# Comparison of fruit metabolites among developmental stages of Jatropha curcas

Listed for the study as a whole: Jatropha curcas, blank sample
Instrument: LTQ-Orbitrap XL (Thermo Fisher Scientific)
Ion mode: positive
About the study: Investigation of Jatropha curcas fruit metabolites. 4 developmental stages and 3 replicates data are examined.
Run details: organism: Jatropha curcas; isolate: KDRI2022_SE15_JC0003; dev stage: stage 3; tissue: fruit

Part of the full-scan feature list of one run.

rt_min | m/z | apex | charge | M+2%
14.97 | 720.180 | 4.6e4 | - | -
14.97 | 247.111 | 4.5e4 | - | -
15.00 | 411.700 | 1.1e5 | - | -
15.00 | 188.038 | 9.4e4 | - | -
15.00 | 194.139 | 3.9e4 | - | -
15.03 | 843.125 | 4.5e4 | 1 | -
15.03 | 815.094 | 4.5e4 | - | -
15.06 | 127.039 | 2.5e5 | - | -
15.06 | 850.131 | 2.4e5 | 1 | 8
15.06 | 265.176 | 6.9e4 | - | -
15.06 | 227.103 | 6.8e4 | - | -
15.06 | 424.139 | 5.4e4 | - | -
15.06 | 758.207 | 5.1e4 | - | -
15.09 | 290.081 | 2.0e5 | - | -
15.09 | 242.100 | 1.9e5 | - | -
15.09 | 246.145 | 1.2e5 | - | -
15.09 | 368.098 | 1.0e5 | - | -
15.09 | 150.049 | 9.8e4 | - | -
15.09 | 158.036 | 6.8e4 | - | -
15.09 | 258.074 | 5.9e4 | - | -
15.09 | 163.097 | 4.7e4 | - | -
15.09 | 563.331 | 3.9e4 | - | -
15.12 | 145.086 | 8.9e4 | - | -
15.12 | 235.176 | 6.5e4 | - | -
15.15 | 811.919 | 3.6e5 | - | -
15.15 | 182.985 | 8.4e4 | - | -
15.15 | 563.934 | 6.3e4 | - | -
15.15 | 819.916 | 5.0e4 | - | -
15.15 | 247.129 | 4.7e4 | - | -
15.15 | 178.036 | 3.9e4 | - | -
15.15 | 102.090 | 3.9e4 | - | -
15.15 | 298.150 | 3.8e4 | - | -
15.18 | 415.198 | 7.1e4 | 2 | -
15.18 | 279.134 | 6.6e4 | - | -
15.18 | 332.218 | 3.8e4 | - | -
15.18 | 346.197 | 3.7e4 | - | -
15.22 | 260.160 | 1.2e5 | - | -
15.22 | 223.108 | 7.6e4 | - | -
15.22 | 237.123 | 5.8e4 | - | -
15.25 | 333.082 | 3.3e5 | 1 | -
15.25 | 206.531 | 1.8e5 | - | -
15.25 | 171.029 | 1.4e5 | - | -
15.25 | 444.072 | 1.2e5 | - | -
15.25 | 242.085 | 9.1e4 | - | -
15.25 | 344.182 | 8.6e4 | - | -
15.25 | 417.097 | 7.1e4 | - | -
15.25 | 976.453 | 6.2e4 | - | -
15.25 | 463.103 | 4.3e4 | - | -
15.25 | 315.071 | 4.2e4 | - | -
15.25 | 235.187 | 4.0e4 | - | -
15.25 | 350.108 | 4.0e4 | - | -
15.28 | 357.040 | 1.5e5 | - | -
15.28 | 398.066 | 1.1e5 | - | -
15.28 | 403.045 | 6.6e4 | - | -
15.28 | 537.103 | 5.9e4 | - | -
15.28 | 619.129 | 4.6e4 | - | -
15.28 | 1139.652 | 4.3e4 | - | -
15.28 | 235.169 | 4.3e4 | - | -
15.28 | 428.027 | 4.0e4 | - | -
15.31 | 485.092 | 3.2e5 | 1 | -
15.31 | 637.140 | 1.9e5 | 1 | -
15.31 | 816.219 | 1.4e5 | 1 | -
15.31 | 799.193 | 1.2e5 | 1 | -
15.31 | 281.150 | 6.9e4 | - | -
15.31 | 373.214 | 5.8e4 | - | -
15.31 | 727.020 | 4.0e4 | - | -
15.34 | 467.082 | 1.3e5 | 1 | -
15.34 | 102.034 | 7.5e4 | - | -
15.37 | 127.039 | 2.5e5 | - | -
15.40 | 508.203 | 4.3e4 | - | -
15.43 | 233.150 | 1.9e5 | - | -
15.43 | 158.081 | 4.2e4 | - | -
15.47 | 761.214 | 4.7e5 | 1 | 9
15.47 | 203.139 | 3.3e5 | 1 | -
15.47 | 189.123 | 1.5e5 | - | -
15.47 | 743.203 | 1.3e5 | 1 | -
15.47 | 350.145 | 1.2e5 | - | -
15.47 | 778.240 | 1.1e5 | 1 | -
15.47 | 171.065 | 1.0e5 | - | -
15.47 | 607.303 | 4.3e4 | - | -
15.47 | 139.531 | 4.3e4 | - | -
15.50 | 417.234 | 5.4e4 | - | -
15.53 | 244.040 | 1.1e5 | - | -
15.53 | 263.071 | 7.4e4 | - | -
15.53 | 221.024 | 5.5e4 | - | -
15.56 | 836.116 | 2.2e5 | 1 | -
15.56 | 812.420 | 1.1e5 | - | -
15.56 | 943.215 | 5.8e4 | 1 | -
15.62 | 801.078 | 2.9e5 | 1 | 8
15.62 | 850.131 | 2.8e5 | 1 | 10
15.62 | 783.068 | 1.9e5 | 1 | 11
15.62 | 481.061 | 7.6e4 | - | -
15.62 | 765.057 | 4.0e4 | 1 | -
15.65 | 499.072 | 1.2e5 | - | -
15.65 | 235.175 | 6.2e4 | - | -
15.65 | 185.117 | 4.2e4 | - | -
15.65 | 333.177 | 4.1e4 | - | -
15.68 | 315.071 | 3.5e5 | 1 | -
15.68 | 819.415 | 1.1e5 | - | -
15.68 | 502.119 | 7.3e4 | - | -
